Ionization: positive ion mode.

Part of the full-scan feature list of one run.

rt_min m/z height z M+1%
15.97 575.533 1.7e1 - -
15.97 662.657 3.3e1 - -
15.97 577.562 2.2e1 - -
15.97 510.504 2.2e1 - -
15.98 540.549 3.5e1 - -
15.98 532.504 1.8e1 - -
15.98 702.673 1.5e1 - -
15.98 507.479 1.3e1 - -
15.98 149.024 1.2e1 - -
15.99 173.076 5.1e0 - -
16.00 113.019 3.3e1 - -
16.00 600.551 2.2e1 - -
16.00 103.959 2.1e1 - -
16.00 642.595 2.1e1 - -
16.00 496.502 1.7e1 - -
16.00 663.475 1.0e1 - -
16.01 610.635 3.3e1 - -
16.01 636.641 3.3e1 - -
16.01 635.628 2.8e1 - -
16.01 569.585 2.7e1 - -
16.01 528.563 1.6e1 - -
16.01 671.611 1.3e1 - -
16.02 593.582 2.9e1 - -
16.02 539.533 2.2e1 - -
16.02 659.621 1.8e1 - -
16.02 672.634 1.6e1 - -
16.02 629.579 1.4e1 - -
16.02 648.652 3.2e1 - -
16.02 339.349 1.9e1 - -
16.02 217.106 1.7e1 - -
16.02 600.561 1.7e1 - -
16.02 487.378 7.1e0 - -
16.03 623.635 1.9e1 - -
16.03 601.561 1.8e1 - -
16.04 553.545 2.8e1 - -
16.04 676.682 2.5e1 - -
16.04 686.650 1.9e1 - -
16.04 928.247 1.3e1 - -
16.04 393.311 1.1e1 - -
16.05 616.582 3.0e1 - -
16.05 595.597 2.8e1 - -
16.05 707.499 1.0e1 - -
16.07 522.505 2.4e1 - -
16.07 101.508 1.5e1 - -
16.07 728.698 1.1e1 - -
16.07 443.329 9.1e0 - -
16.07 399.339 8.1e0 - -
16.08 113.021 2.9e1 - -
16.08 565.551 2.4e1 - -
16.08 498.508 2.2e1 - -
16.08 100.017 1.8e1 - -
16.08 669.615 1.2e1 - -
16.08 557.586 7.1e0 - -
16.08 662.666 3.5e1 - -
16.08 674.668 2.3e1 - -
16.08 284.921 2.2e1 - -
16.08 603.552 1.9e1 - -
16.08 525.526 1.8e1 - -
16.08 115.971 9.1e0 - -
16.08 615.601 8.3e0 - -
16.09 243.895 3.5e1 - -
16.09 616.594 2.9e1 - -
16.09 520.499 1.6e1 - -
16.09 185.118 1.0e1 - -
16.10 576.565 3.4e1 - -
16.10 647.617 2.5e1 - -
16.10 273.169 2.4e1 - -
16.10 103.961 2.3e1 - -
16.10 665.703 1.8e1 - -
16.10 165.990 1.4e1 - -
16.10 640.593 1.4e1 - -
16.10 685.622 1.0e1 - -
16.10 171.148 9.3e0 - -
16.11 607.609 2.7e1 - -
16.11 512.521 2.4e1 - -
16.11 631.608 2.2e1 - -
16.11 635.635 2.1e1 - -
16.11 675.663 1.7e1 - -
16.11 547.504 1.7e1 - -
16.11 110.019 9.1e0 - -
16.12 562.543 2.9e1 - -
16.12 688.681 1.9e1 - -
16.12 539.532 1.8e1 - -
16.12 654.610 1.6e1 - -
16.12 651.682 1.5e1 - -
16.12 217.113 1.3e1 - -
16.13 633.623 1.9e1 - -
16.13 589.555 1.9e1 - -
16.13 157.092 1.3e1 - -
16.13 763.446 6.5e0 - -
16.13 464.432 5.1e0 - -
16.13 735.652 4.8e0 - -
16.13 113.017 2.5e1 - -
16.13 553.560 2.3e1 - -
16.13 643.587 1.7e1 - -
16.13 546.504 1.4e1 - -
16.13 183.963 9.1e0 - -
16.13 110.019 9.1e0 - -
16.13 569.447 6.1e0 - -
16.14 538.534 3.2e1 - -
16.14 579.558 2.8e1 - -
16.14 406.325 2.5e1 - -
16.14 494.475 1.2e1 - -
16.14 114.014 6.1e0 - -
16.15 648.644 3.2e1 - -
16.15 663.670 1.9e1 - -
16.15 671.633 1.2e1 - -
16.15 384.352 1.1e1 - -
16.15 494.834 1.1e1 - -
16.15 488.379 7.1e0 - -
16.16 619.473 1.3e1 - -
16.16 124.089 8.1e0 - -
16.16 450.388 6.1e0 - -
16.17 616.579 3.3e1 - -
16.17 319.306 3.2e1 - -
16.17 550.546 3.1e1 - -
16.17 102.129 2.9e1 - -
16.17 521.495 1.4e1 - -
16.17 705.679 1.2e1 - -
16.17 557.585 1.2e1 - -
16.17 188.975 9.0e0 - -
16.17 215.128 8.1e0 - -
16.18 593.589 3.1e1 - -
16.18 650.663 3.1e1 - -
16.18 470.465 1.6e1 - -
16.19 577.545 2.2e1 - -
16.19 199.177 5.1e0 - -
16.19 621.614 2.8e1 - -
16.19 540.555 2.7e1 - -
16.19 496.493 2.7e1 - -
16.19 551.547 2.4e1 - -
16.19 675.648 1.4e1 - -
16.20 548.513 2.7e1 - -
16.20 571.495 1.6e1 - -
16.20 720.744 1.4e1 - -
16.20 531.369 9.1e0 - -
16.21 562.541 3.0e1 - -
16.21 524.511 2.9e1 - -
16.21 615.567 1.9e1 - -
16.21 640.586 1.4e1 - -
16.22 614.580 2.3e1 - -
16.22 574.532 1.9e1 - -
16.22 113.017 1.7e1 - -
16.23 647.641 2.3e1 - -
16.23 506.475 1.8e1 - -
16.23 245.884 1.7e1 - -
16.24 494.471 1.3e1 - -
16.24 158.973 9.1e0 - -
16.24 662.655 2.8e1 - -
16.24 625.656 2.0e1 - -
16.24 634.160 1.9e1 - -
16.24 927.257 1.5e1 - -
16.24 570.468 1.2e1 - -
16.24 544.469 1.0e1 - -
16.24 629.195 9.1e0 - -
16.24 717.693 8.1e0 - -
16.26 579.577 2.5e1 - -
16.26 487.380 1.0e1 - -
16.26 436.370 7.1e0 - -
16.27 630.599 2.9e1 - -
16.27 112.524 1.1e1 - -
16.28 576.549 3.2e1 - -
16.28 536.512 2.5e1 - -
16.28 522.509 2.1e1 - -
16.28 284.911 1.7e1 - -
16.28 539.531 1.5e1 - -
16.29 243.892 3.3e1 - -
16.29 140.998 2.4e1 - -
16.29 704.707 1.8e1 - -
16.29 525.528 1.7e1 - -
16.29 653.660 1.5e1 - -
16.29 480.451 1.4e1 - -
16.29 498.498 1.3e1 - -
16.29 112.518 1.2e1 - -
16.29 516.451 9.1e0 - -
16.29 129.993 6.8e0 - -
16.30 562.533 2.5e1 - -
16.30 223.995 1.6e1 - -
16.30 502.440 5.1e0 - -
16.30 406.336 2.3e1 - -
16.30 718.698 1.3e1 - -
16.30 124.084 1.0e1 - -
16.31 564.550 3.7e1 - -
16.31 638.649 2.9e1 - -
16.31 548.531 2.8e1 - -
16.31 577.550 2.0e1 - -
16.31 688.680 2.0e1 - -
16.31 558.503 1.4e1 - -
16.31 709.661 7.1e0 - -
16.32 610.633 2.9e1 - -
16.32 676.668 2.7e1 - -
16.32 715.220 1.1e1 - -
16.32 471.371 5.7e0 - -
16.33 632.620 3.6e1 - -
16.33 143.960 3.1e1 - -
16.33 605.595 2.8e1 - -
16.33 536.535 2.6e1 - -
16.33 678.704 2.4e1 - -
16.33 593.571 2.4e1 - -
16.33 157.089 1.7e1 - -
